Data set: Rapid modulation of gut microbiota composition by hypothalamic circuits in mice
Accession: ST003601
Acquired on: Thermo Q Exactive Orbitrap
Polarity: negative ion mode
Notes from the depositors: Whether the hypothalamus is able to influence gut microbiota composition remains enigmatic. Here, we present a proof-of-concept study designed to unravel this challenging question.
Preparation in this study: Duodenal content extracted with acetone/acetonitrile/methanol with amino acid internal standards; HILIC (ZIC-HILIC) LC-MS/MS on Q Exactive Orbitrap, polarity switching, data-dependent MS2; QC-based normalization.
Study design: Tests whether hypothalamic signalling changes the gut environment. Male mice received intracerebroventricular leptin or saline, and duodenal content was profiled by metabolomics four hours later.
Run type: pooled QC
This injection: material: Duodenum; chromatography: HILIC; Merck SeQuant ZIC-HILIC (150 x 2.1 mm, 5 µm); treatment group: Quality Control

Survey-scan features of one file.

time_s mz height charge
541 289.0691 2.3e5 -
541 310.1354 2.1e5 -
541 469.2241 1.6e5 -
541 494.2384 1.5e5 -
541 381.2147 1.2e5 -
541 375.1709 1.2e5 -
541 411.1480 1.2e5 -
541 260.0885 1.2e5 -
541 320.1383 8.8e4 -
541 380.1789 8.6e4 -
541 90.9900 4.7e4 -
545 484.2775 4.6e5 -
545 352.1648 4.5e5 -
545 338.1489 4.1e5 -
545 302.1720 4.0e5 -
545 217.1198 2.6e5 -
545 91.0097 2.0e5 -
545 194.0135 1.7e5 -
545 455.1737 1.0e5 -
545 284.1615 8.4e4 -
545 112.0417 5.5e4 -
548 528.2857 8.7e5 -
548 154.0587 6.2e5 -
548 538.3141 3.1e5 -
548 500.2721 2.8e5 -
548 340.1461 1.1e5 -
548 93.0101 6.0e4 -
551 181.0727 5.6e5 -
551 275.0536 3.8e5 -
551 246.0468 3.2e5 -
551 248.0438 1.1e5 -
551 190.0188 7.8e4 -
554 316.1880 6.3e5 -
554 192.0386 1.8e5 -
554 386.1487 1.0e5 -
554 399.2255 9.4e4 -
554 91.0143 8.9e4 -
554 353.1685 7.7e4 -
554 141.9249 5.1e4 -
557 217.0197 3.9e5 -
